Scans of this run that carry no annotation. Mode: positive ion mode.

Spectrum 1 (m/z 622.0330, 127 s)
  mz 182.086 intens 6
  mz 245.943 intens 12
  mz 289.953 intens 9
  mz 293.889 intens 7
  mz 313.072 intens 21
  mz 328.049 intens 7
  mz 339.086 intens 7
  mz 343.080 intens 18
  mz 367.083 intens 7
  mz 397.088 intens 12
  mz 409.085 intens 7
  mz 427.101 intens 7
  mz 463.151 intens 7
  mz 622.030 intens 100

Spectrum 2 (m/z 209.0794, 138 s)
  mz 93.070 intens 8
  mz 149.062 intens 5
  mz 173.134 intens 12
  mz 186.967 intens 7
  mz 188.014 intens 15
  mz 209.079 intens 100

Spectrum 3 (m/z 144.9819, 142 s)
  mz 88.036 intens 11
  mz 90.935 intens 9
  mz 94.001 intens 7
  mz 109.084 intens 7
  mz 109.100 intens 18
  mz 121.966 intens 100
  mz 123.979 intens 4
  mz 127.103 intens 6
  mz 130.018 intens 16
  mz 130.981 intens 6
  mz 131.020 intens 7
  mz 131.961 intens 59
  mz 133.956 intens 8
  mz 144.981 intens 52

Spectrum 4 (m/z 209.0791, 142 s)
  mz 91.074 intens 3
  mz 151.037 intens 7
  mz 173.101 intens 4
  mz 176.031 intens 6
  mz 190.994 intens 6
  mz 207.066 intens 9
  mz 209.077 intens 100

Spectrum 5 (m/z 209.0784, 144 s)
  mz 83.042 intens 14
  mz 97.992 intens 9
  mz 147.036 intens 8
  mz 149.052 intens 10
  mz 151.040 intens 10
  mz 161.022 intens 11
  mz 165.128 intens 11
  mz 165.977 intens 9
  mz 167.055 intens 18
  mz 175.095 intens 9
  mz 176.039 intens 11
  mz 181.044 intens 13
  mz 192.075 intens 9
  mz 209.078 intens 100

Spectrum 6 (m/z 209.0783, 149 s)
  mz 167.167 intens 7
  mz 176.044 intens 5
  mz 186.058 intens 13
  mz 186.112 intens 4
  mz 191.049 intens 5
  mz 209.081 intens 100

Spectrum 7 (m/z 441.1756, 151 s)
  mz 212.985 intens 8
  mz 249.058 intens 10
  mz 263.122 intens 9
  mz 289.196 intens 9
  mz 325.068 intens 8
  mz 356.161 intens 8
  mz 363.065 intens 11
  mz 379.179 intens 11
  mz 397.189 intens 24
  mz 407.058 intens 30
  mz 415.188 intens 8
  mz 439.080 intens 26
  mz 439.169 intens 9
  mz 441.177 intens 100

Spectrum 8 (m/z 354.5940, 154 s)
  mz 127.037 intens 100
  mz 133.063 intens 21
  mz 207.064 intens 13
  mz 209.077 intens 29
  mz 213.093 intens 15
  mz 231.044 intens 21
  mz 261.158 intens 14
  mz 303.087 intens 61
  mz 324.078 intens 19
  mz 325.073 intens 51
  mz 334.080 intens 27
  mz 335.666 intens 14
  mz 341.078 intens 20
  mz 343.083 intens 20

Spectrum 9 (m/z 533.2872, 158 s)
  mz 93.070 intens 11
  mz 121.099 intens 8
  mz 160.077 intens 15
  mz 177.055 intens 12
  mz 189.037 intens 6
  mz 206.044 intens 11
  mz 207.061 intens 8
  mz 220.063 intens 7
  mz 321.247 intens 7
  mz 326.186 intens 7
  mz 327.149 intens 8
  mz 339.243 intens 6
  mz 373.216 intens 6
  mz 533.288 intens 100

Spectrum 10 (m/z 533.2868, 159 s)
  mz 123.118 intens 12
  mz 132.043 intens 10
  mz 160.075 intens 19
  mz 163.080 intens 11
  mz 175.030 intens 12
  mz 177.054 intens 27
  mz 207.068 intens 14
  mz 245.197 intens 11
  mz 257.224 intens 10
  mz 329.162 intens 12
  mz 513.168 intens 10
  mz 514.151 intens 10
  mz 531.142 intens 11
  mz 533.289 intens 100

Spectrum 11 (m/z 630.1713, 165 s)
  mz 85.027 intens 17
  mz 129.056 intens 12
  mz 153.018 intens 28
  mz 303.086 intens 100
  mz 304.096 intens 27
  mz 331.097 intens 15
  mz 341.034 intens 34
  mz 359.047 intens 13
  mz 377.055 intens 14
  mz 449.144 intens 24
  mz 465.133 intens 15
  mz 476.116 intens 77
  mz 611.189 intens 11
  mz 630.171 intens 38

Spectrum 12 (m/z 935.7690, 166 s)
  mz 153.016 intens 24
  mz 303.087 intens 100
  mz 304.092 intens 36
  mz 341.031 intens 19
  mz 359.040 intens 14
  mz 377.054 intens 30
  mz 378.063 intens 15
  mz 449.151 intens 13
  mz 476.111 intens 17
  mz 630.175 intens 30
  mz 630.668 intens 41
  mz 649.142 intens 17
  mz 667.158 intens 52
  mz 668.153 intens 24

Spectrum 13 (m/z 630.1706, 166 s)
  mz 85.026 intens 12
  mz 129.055 intens 14
  mz 147.066 intens 11
  mz 263.054 intens 10
  mz 301.074 intens 26
  mz 303.085 intens 100
  mz 341.035 intens 15
  mz 359.050 intens 15
  mz 377.056 intens 11
  mz 449.151 intens 17
  mz 465.138 intens 14
  mz 466.145 intens 11
  mz 476.115 intens 50
  mz 630.169 intens 38

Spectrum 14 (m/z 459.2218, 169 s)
  mz 133.104 intens 4
  mz 160.051 intens 5
  mz 173.098 intens 4
  mz 177.134 intens 11
  mz 184.040 intens 4
  mz 215.118 intens 5
  mz 219.055 intens 4
  mz 239.086 intens 23
  mz 241.105 intens 100
  mz 242.110 intens 13
  mz 285.094 intens 4
  mz 402.113 intens 5
  mz 457.154 intens 4
  mz 457.200 intens 8

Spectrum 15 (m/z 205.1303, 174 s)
  mz 117.061 intens 8
  mz 143.035 intens 9
  mz 178.119 intens 15
  mz 184.983 intens 9
  mz 187.002 intens 5
  mz 187.062 intens 6
  mz 187.155 intens 11
  mz 205.133 intens 100

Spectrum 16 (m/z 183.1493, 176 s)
  mz 88.929 intens 7
  mz 117.937 intens 6
  mz 126.950 intens 5
  mz 130.952 intens 11
  mz 131.970 intens 6
  mz 132.944 intens 6
  mz 141.957 intens 20
  mz 143.993 intens 8
  mz 153.053 intens 7
  mz 156.140 intens 100
  mz 159.965 intens 5
  mz 167.064 intens 7
  mz 183.151 intens 85

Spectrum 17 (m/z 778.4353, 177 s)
  mz 159.093 intens 4
  mz 237.136 intens 4
  mz 317.062 intens 4
  mz 334.188 intens 11
  mz 358.200 intens 5
  mz 438.213 intens 4
  mz 480.229 intens 6
  mz 520.261 intens 4
  mz 662.385 intens 4
  mz 690.373 intens 4
  mz 733.423 intens 5
  mz 750.430 intens 6
  mz 761.414 intens 6
  mz 778.433 intens 100

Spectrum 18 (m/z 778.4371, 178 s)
  mz 130.070 intens 4
  mz 166.094 intens 5
  mz 177.056 intens 6
  mz 194.133 intens 7
  mz 237.135 intens 14
  mz 298.179 intens 4
  mz 492.263 intens 5
  mz 493.270 intens 5
  mz 520.250 intens 4
  mz 750.448 intens 9
  mz 751.438 intens 5
  mz 761.423 intens 4
  mz 768.212 intens 4
  mz 778.433 intens 100

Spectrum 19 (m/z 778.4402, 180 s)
  mz 153.066 intens 10
  mz 177.062 intens 9
  mz 207.047 intens 11
  mz 215.108 intens 9
  mz 242.162 intens 10
  mz 267.065 intens 10
  mz 280.178 intens 10
  mz 443.165 intens 12
  mz 480.239 intens 11
  mz 643.334 intens 19
  mz 729.179 intens 11
  mz 775.246 intens 11
  mz 776.304 intens 9
  mz 778.442 intens 100

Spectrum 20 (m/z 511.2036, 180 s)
  mz 145.050 intens 14
  mz 177.056 intens 19
  mz 191.082 intens 20
  mz 207.064 intens 18
  mz 208.070 intens 16
  mz 216.081 intens 23
  mz 229.122 intens 14
  mz 281.041 intens 14
  mz 307.127 intens 15
  mz 337.053 intens 18
  mz 451.174 intens 28
  mz 494.183 intens 100
  mz 509.133 intens 33
  mz 509.205 intens 14

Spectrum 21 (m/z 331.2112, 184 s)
  mz 99.079 intens 11
  mz 149.057 intens 12
  mz 151.078 intens 11
  mz 197.156 intens 18
  mz 231.000 intens 9
  mz 248.113 intens 12
  mz 255.017 intens 8
  mz 282.914 intens 12
  mz 309.093 intens 14
  mz 317.070 intens 8
  mz 321.007 intens 12
  mz 329.129 intens 24
  mz 329.160 intens 17
  mz 331.212 intens 100

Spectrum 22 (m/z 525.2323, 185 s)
  mz 84.083 intens 9
  mz 123.118 intens 10
  mz 126.999 intens 9
  mz 208.080 intens 9
  mz 222.146 intens 10
  mz 289.058 intens 18
  mz 307.228 intens 11
  mz 331.094 intens 12
  mz 345.141 intens 10
  mz 345.332 intens 10
  mz 361.077 intens 13
  mz 481.252 intens 11
  mz 523.185 intens 10
  mz 525.233 intens 100

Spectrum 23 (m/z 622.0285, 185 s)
  mz 177.054 intens 13
  mz 207.074 intens 11
  mz 223.158 intens 10
  mz 229.917 intens 11
  mz 247.933 intens 14
  mz 289.945 intens 11
  mz 296.998 intens 11
  mz 317.067 intens 42
  mz 318.094 intens 23
  mz 364.089 intens 11
  mz 404.097 intens 13
  mz 413.977 intens 13
  mz 415.974 intens 12
  mz 622.030 intens 100

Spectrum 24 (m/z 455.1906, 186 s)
  mz 147.043 intens 9
  mz 165.136 intens 16
  mz 175.153 intens 12
  mz 215.122 intens 13
  mz 224.143 intens 10
  mz 238.874 intens 10
  mz 311.158 intens 14
  mz 327.042 intens 10
  mz 369.154 intens 62
  mz 370.157 intens 12
  mz 392.024 intens 10
  mz 419.138 intens 11
  mz 438.179 intens 10
  mz 455.194 intens 100

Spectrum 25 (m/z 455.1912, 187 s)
  mz 121.101 intens 3
  mz 173.097 intens 2
  mz 177.053 intens 3
  mz 191.020 intens 3
  mz 209.159 intens 2
  mz 293.192 intens 2
  mz 305.281 intens 2
  mz 309.135 intens 2
  mz 351.138 intens 6
  mz 369.152 intens 34
  mz 370.157 intens 7
  mz 443.761 intens 2
  mz 447.164 intens 2
  mz 455.189 intens 100

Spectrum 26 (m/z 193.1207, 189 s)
  mz 81.071 intens 10
  mz 99.001 intens 12
  mz 107.958 intens 10
  mz 123.077 intens 13
  mz 123.977 intens 12
  mz 134.051 intens 13
  mz 135.046 intens 11
  mz 149.096 intens 13
  mz 151.950 intens 15
  mz 153.951 intens 46
  mz 160.072 intens 11
  mz 169.954 intens 13
  mz 171.961 intens 13
  mz 193.117 intens 100

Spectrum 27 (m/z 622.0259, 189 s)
  mz 97.030 intens 8
  mz 101.060 intens 7
  mz 113.054 intens 8
  mz 132.081 intens 8
  mz 177.059 intens 11
  mz 299.018 intens 13
  mz 301.219 intens 8
  mz 317.081 intens 11
  mz 351.132 intens 7
  mz 375.075 intens 8
  mz 416.964 intens 9
  mz 540.007 intens 25
  mz 558.013 intens 13
  mz 622.029 intens 100

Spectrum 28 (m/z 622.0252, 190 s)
  mz 135.122 intens 15
  mz 145.098 intens 17
  mz 157.077 intens 15
  mz 195.147 intens 19
  mz 210.921 intens 17
  mz 247.941 intens 15
  mz 254.934 intens 16
  mz 274.934 intens 19
  mz 290.933 intens 15
  mz 304.052 intens 16
  mz 311.111 intens 27
  mz 317.068 intens 39
  mz 619.301 intens 18
  mz 622.032 intens 100

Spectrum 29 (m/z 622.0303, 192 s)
  mz 121.103 intens 12
  mz 207.064 intens 11
  mz 209.084 intens 9
  mz 247.932 intens 8
  mz 307.079 intens 10
  mz 317.070 intens 37
  mz 318.072 intens 9
  mz 329.968 intens 11
  mz 425.146 intens 9
  mz 477.981 intens 8
  mz 496.022 intens 9
  mz 540.034 intens 20
  mz 558.008 intens 10
  mz 622.028 intens 100

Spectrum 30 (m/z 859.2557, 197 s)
  mz 105.073 intens 12
  mz 187.056 intens 16
  mz 189.041 intens 14
  mz 192.065 intens 11
  mz 266.121 intens 15
  mz 318.034 intens 17
  mz 333.084 intens 12
  mz 361.056 intens 36
  mz 376.079 intens 18
  mz 391.099 intens 100
  mz 392.109 intens 34
  mz 416.204 intens 11
  mz 697.194 intens 28
  mz 857.284 intens 16

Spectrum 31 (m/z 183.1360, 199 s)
  mz 109.097 intens 5
  mz 117.979 intens 5
  mz 126.957 intens 4
  mz 140.951 intens 12
  mz 141.956 intens 8
  mz 142.952 intens 6
  mz 155.106 intens 4
  mz 159.967 intens 4
  mz 169.061 intens 7
  mz 171.897 intens 3
  mz 183.135 intens 100

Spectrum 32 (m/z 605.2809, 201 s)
  mz 79.056 intens 22
  mz 177.052 intens 19
  mz 207.069 intens 32
  mz 208.064 intens 22
  mz 281.177 intens 86
  mz 301.074 intens 29
  mz 379.222 intens 20
  mz 425.212 intens 64
  mz 443.232 intens 100
  mz 513.095 intens 18
  mz 559.296 intens 23
  mz 587.275 intens 20
  mz 589.237 intens 20
  mz 603.222 intens 20

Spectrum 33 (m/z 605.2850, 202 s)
  mz 79.052 intens 22
  mz 143.090 intens 18
  mz 177.050 intens 19
  mz 205.087 intens 16
  mz 207.065 intens 32
  mz 281.172 intens 100
  mz 286.045 intens 32
  mz 301.072 intens 27
  mz 323.185 intens 25
  mz 361.203 intens 18
  mz 379.218 intens 18
  mz 426.223 intens 21
  mz 443.262 intens 18
  mz 605.285 intens 45

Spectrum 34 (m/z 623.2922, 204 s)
  mz 91.055 intens 3
  mz 145.106 intens 3
  mz 147.118 intens 4
  mz 164.951 intens 4
  mz 171.122 intens 3
  mz 177.050 intens 4
  mz 207.135 intens 3
  mz 281.176 intens 100
  mz 282.180 intens 16
  mz 287.947 intens 3
  mz 299.187 intens 4
  mz 379.237 intens 4
  mz 443.227 intens 8
  mz 539.998 intens 3

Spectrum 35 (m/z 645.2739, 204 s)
  mz 89.065 intens 5
  mz 127.032 intens 5
  mz 135.081 intens 5
  mz 169.135 intens 7
  mz 203.014 intens 5
  mz 207.060 intens 5
  mz 225.964 intens 5
  mz 231.050 intens 7
  mz 268.171 intens 5
  mz 483.217 intens 12
  mz 484.232 intens 5
  mz 490.780 intens 5
  mz 545.074 intens 7
  mz 645.278 intens 100

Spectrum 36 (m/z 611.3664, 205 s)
  mz 109.029 intens 24
  mz 119.087 intens 18
  mz 135.115 intens 19
  mz 141.126 intens 27
  mz 165.132 intens 34
  mz 207.069 intens 18
  mz 289.261 intens 27
  mz 307.262 intens 48
  mz 308.270 intens 18
  mz 309.280 intens 24
  mz 326.281 intens 19
  mz 327.293 intens 100
  mz 331.127 intens 21
  mz 509.306 intens 21

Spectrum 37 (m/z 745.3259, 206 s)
  mz 125.065 intens 14
  mz 174.054 intens 14
  mz 177.057 intens 24
  mz 231.079 intens 16
  mz 246.976 intens 14
  mz 316.129 intens 18
  mz 332.105 intens 16
  mz 352.088 intens 15
  mz 371.179 intens 17
  mz 413.179 intens 29
  mz 717.357 intens 41
  mz 718.352 intens 21
  mz 743.339 intens 13
  mz 745.335 intens 100

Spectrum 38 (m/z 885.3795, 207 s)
  mz 146.057 intens 22
  mz 157.097 intens 45
  mz 174.057 intens 14
  mz 177.058 intens 22
  mz 233.133 intens 16
  mz 249.113 intens 14
  mz 260.103 intens 15
  mz 261.124 intens 15
  mz 276.095 intens 16
  mz 330.140 intens 29
  mz 385.185 intens 24
  mz 503.185 intens 13
  mz 868.364 intens 15
  mz 885.378 intens 100

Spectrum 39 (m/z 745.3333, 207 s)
  mz 163.072 intens 14
  mz 174.049 intens 19
  mz 205.083 intens 18
  mz 284.101 intens 13
  mz 383.260 intens 15
  mz 422.130 intens 16
  mz 532.262 intens 25
  mz 621.271 intens 13
  mz 638.260 intens 14
  mz 674.285 intens 18
  mz 717.323 intens 21
  mz 742.427 intens 14
  mz 743.172 intens 13
  mz 745.336 intens 100

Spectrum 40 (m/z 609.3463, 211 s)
  mz 123.115 intens 18
  mz 135.113 intens 28
  mz 177.063 intens 20
  mz 207.061 intens 24
  mz 208.073 intens 15
  mz 277.249 intens 21
  mz 289.250 intens 32
  mz 303.089 intens 41
  mz 307.261 intens 100
  mz 323.266 intens 19
  mz 325.276 intens 22
  mz 326.274 intens 32
  mz 343.278 intens 22
  mz 361.097 intens 19

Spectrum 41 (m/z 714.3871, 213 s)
  mz 136.072 intens 16
  mz 169.137 intens 38
  mz 181.095 intens 18
  mz 197.131 intens 21
  mz 233.107 intens 16
  mz 235.134 intens 14
  mz 375.077 intens 21
  mz 401.179 intens 20
  mz 405.132 intens 19
  mz 518.262 intens 26
  mz 578.287 intens 12
  mz 686.382 intens 20
  mz 696.393 intens 16
  mz 714.386 intens 100

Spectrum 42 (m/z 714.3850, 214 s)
  mz 136.078 intens 23
  mz 169.133 intens 35
  mz 197.131 intens 42
  mz 207.063 intens 13
  mz 285.100 intens 16
  mz 400.168 intens 14
  mz 405.122 intens 22
  mz 472.274 intens 16
  mz 500.263 intens 12
  mz 518.256 intens 19
  mz 686.399 intens 16
  mz 696.366 intens 19
  mz 712.213 intens 12
  mz 714.386 intens 100

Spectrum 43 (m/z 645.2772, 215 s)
  mz 119.082 intens 6
  mz 153.060 intens 7
  mz 174.053 intens 5
  mz 211.084 intens 5
  mz 243.112 intens 6
  mz 245.141 intens 6
  mz 285.123 intens 11
  mz 328.152 intens 5
  mz 376.678 intens 6
  mz 377.173 intens 5
  mz 415.283 intens 5
  mz 483.231 intens 9
  mz 643.316 intens 7
  mz 645.277 intens 100

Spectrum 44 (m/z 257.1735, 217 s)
  mz 77.028 intens 8
  mz 91.055 intens 11
  mz 105.034 intens 13
  mz 136.118 intens 7
  mz 142.094 intens 8
  mz 192.157 intens 7
  mz 219.032 intens 10
  mz 220.027 intens 8
  mz 223.995 intens 9
  mz 244.035 intens 7
  mz 245.103 intens 10
  mz 248.139 intens 7
  mz 249.149 intens 8
  mz 257.174 intens 100

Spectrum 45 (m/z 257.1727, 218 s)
  mz 123.118 intens 11
  mz 160.076 intens 5
  mz 162.016 intens 5
  mz 162.968 intens 5
  mz 170.095 intens 4
  mz 173.976 intens 6
  mz 176.039 intens 7
  mz 212.153 intens 5
  mz 221.968 intens 5
  mz 223.043 intens 6
  mz 230.098 intens 5
  mz 245.045 intens 5
  mz 250.163 intens 4
  mz 257.174 intens 100

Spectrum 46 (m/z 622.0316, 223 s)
  mz 81.033 intens 13
  mz 141.092 intens 10
  mz 169.121 intens 11
  mz 178.956 intens 11
  mz 225.933 intens 14
  mz 227.924 intens 11
  mz 243.208 intens 11
  mz 246.917 intens 10
  mz 291.941 intens 13
  mz 314.108 intens 10
  mz 415.963 intens 10
  mz 445.132 intens 11
  mz 539.989 intens 13
  mz 622.034 intens 100

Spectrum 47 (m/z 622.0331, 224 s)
  mz 137.095 intens 9
  mz 181.063 intens 10
  mz 182.112 intens 8
  mz 201.122 intens 9
  mz 226.064 intens 8
  mz 234.154 intens 9
  mz 245.085 intens 9
  mz 245.942 intens 10
  mz 339.305 intens 8
  mz 361.104 intens 8
  mz 455.983 intens 8
  mz 489.081 intens 11
  mz 540.000 intens 14
  mz 622.031 intens 100

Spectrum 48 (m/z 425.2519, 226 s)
  mz 140.068 intens 8
  mz 147.015 intens 8
  mz 191.038 intens 7
  mz 239.091 intens 8
  mz 239.120 intens 9
  mz 271.118 intens 9
  mz 283.112 intens 7
  mz 295.040 intens 9
  mz 320.199 intens 7
  mz 353.192 intens 10
  mz 361.096 intens 8
  mz 383.099 intens 8
  mz 423.156 intens 14
  mz 425.254 intens 100

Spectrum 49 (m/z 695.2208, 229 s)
  mz 116.064 intens 4
  mz 207.064 intens 6
  mz 313.069 intens 5
  mz 331.082 intens 13
  mz 374.108 intens 10
  mz 376.072 intens 5
  mz 378.433 intens 5
  mz 385.111 intens 6
  mz 389.056 intens 5
  mz 389.124 intens 100
  mz 390.080 intens 4
  mz 390.126 intens 27
  mz 391.098 intens 14
  mz 695.218 intens 16

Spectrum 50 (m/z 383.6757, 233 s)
  mz 130.064 intens 4
  mz 193.097 intens 3
  mz 307.149 intens 3
  mz 316.150 intens 3
  mz 316.658 intens 4
  mz 348.154 intens 3
  mz 354.671 intens 7
  mz 361.663 intens 4
  mz 367.247 intens 5
  mz 368.672 intens 11
  mz 369.683 intens 6
  mz 374.674 intens 25
  mz 375.165 intens 5
  mz 383.676 intens 100

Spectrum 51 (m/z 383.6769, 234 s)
  mz 105.033 intens 5
  mz 130.062 intens 9
  mz 193.062 intens 4
  mz 318.135 intens 4
  mz 341.177 intens 6
  mz 347.678 intens 4
  mz 354.671 intens 8
  mz 358.077 intens 4
  mz 360.676 intens 9
  mz 368.670 intens 9
  mz 369.681 intens 12
  mz 374.673 intens 13
  mz 376.712 intens 5
  mz 383.679 intens 100

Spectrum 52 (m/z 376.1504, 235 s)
  mz 115.053 intens 9
  mz 130.064 intens 21
  mz 154.963 intens 8
  mz 170.062 intens 9
  mz 218.096 intens 8
  mz 250.096 intens 11
  mz 276.096 intens 9
  mz 293.134 intens 12
  mz 312.123 intens 10
  mz 340.109 intens 10
  mz 356.098 intens 12
  mz 365.165 intens 13
  mz 374.156 intens 11
  mz 376.148 intens 100

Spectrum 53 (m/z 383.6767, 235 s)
  mz 130.066 intens 15
  mz 151.053 intens 9
  mz 177.053 intens 11
  mz 205.100 intens 8
  mz 269.082 intens 10
  mz 293.048 intens 14
  mz 320.108 intens 9
  mz 337.084 intens 12
  mz 355.182 intens 10
  mz 360.679 intens 11
  mz 374.675 intens 19
  mz 376.145 intens 13
  mz 381.092 intens 19
  mz 383.678 intens 100

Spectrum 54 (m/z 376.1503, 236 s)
  mz 130.064 intens 27
  mz 148.124 intens 9
  mz 149.094 intens 10
  mz 171.009 intens 12
  mz 182.088 intens 10
  mz 212.101 intens 17
  mz 235.051 intens 9
  mz 246.055 intens 9
  mz 269.106 intens 10
  mz 272.110 intens 8
  mz 275.043 intens 8
  mz 275.120 intens 8
  mz 324.158 intens 11
  mz 376.148 intens 100

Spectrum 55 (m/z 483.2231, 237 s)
  mz 145.100 intens 8
  mz 154.088 intens 10
  mz 162.062 intens 7
  mz 190.129 intens 6
  mz 243.142 intens 7
  mz 269.117 intens 7
  mz 282.254 intens 9
  mz 297.068 intens 6
  mz 321.155 intens 8
  mz 363.214 intens 7
  mz 389.687 intens 6
  mz 390.123 intens 7
  mz 406.176 intens 5
  mz 483.224 intens 100

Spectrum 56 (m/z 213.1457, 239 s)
  mz 135.114 intens 18
  mz 152.143 intens 9
  mz 153.124 intens 5
  mz 188.973 intens 8
  mz 195.138 intens 12
  mz 213.142 intens 100

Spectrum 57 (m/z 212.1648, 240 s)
  mz 84.960 intens 10
  mz 126.987 intens 5
  mz 131.931 intens 6
  mz 133.894 intens 4
  mz 135.119 intens 20
  mz 139.030 intens 7
  mz 167.969 intens 9
  mz 177.125 intens 7
  mz 181.100 intens 4
  mz 188.968 intens 8
  mz 189.980 intens 6
  mz 212.167 intens 100

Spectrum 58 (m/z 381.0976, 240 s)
  mz 93.070 intens 14
  mz 105.036 intens 13
  mz 131.068 intens 11
  mz 174.963 intens 7
  mz 184.979 intens 9
  mz 203.001 intens 11
  mz 223.061 intens 12
  mz 241.076 intens 8
  mz 315.084 intens 10
  mz 324.093 intens 7
  mz 366.080 intens 32
  mz 371.157 intens 13
  mz 373.067 intens 8
  mz 381.099 intens 100

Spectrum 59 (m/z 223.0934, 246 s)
  mz 132.035 intens 14
  mz 135.059 intens 14
  mz 147.051 intens 15
  mz 156.938 intens 12
  mz 158.062 intens 12
  mz 167.064 intens 21
  mz 172.988 intens 16
  mz 174.970 intens 12
  mz 178.061 intens 13
  mz 198.962 intens 12
  mz 209.152 intens 13
  mz 213.115 intens 13
  mz 213.145 intens 17
  mz 223.095 intens 100

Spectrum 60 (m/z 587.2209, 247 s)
  mz 86.101 intens 9
  mz 154.081 intens 8
  mz 159.117 intens 100
  mz 171.120 intens 9
  mz 177.126 intens 37
  mz 209.094 intens 8
  mz 231.046 intens 10
  mz 249.140 intens 13
  mz 267.147 intens 11
  mz 285.163 intens 9
  mz 339.169 intens 12
  mz 389.156 intens 34
  mz 542.361 intens 10
  mz 585.286 intens 11

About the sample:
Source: Citrus sinensis
Acquired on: maXis 4G
Study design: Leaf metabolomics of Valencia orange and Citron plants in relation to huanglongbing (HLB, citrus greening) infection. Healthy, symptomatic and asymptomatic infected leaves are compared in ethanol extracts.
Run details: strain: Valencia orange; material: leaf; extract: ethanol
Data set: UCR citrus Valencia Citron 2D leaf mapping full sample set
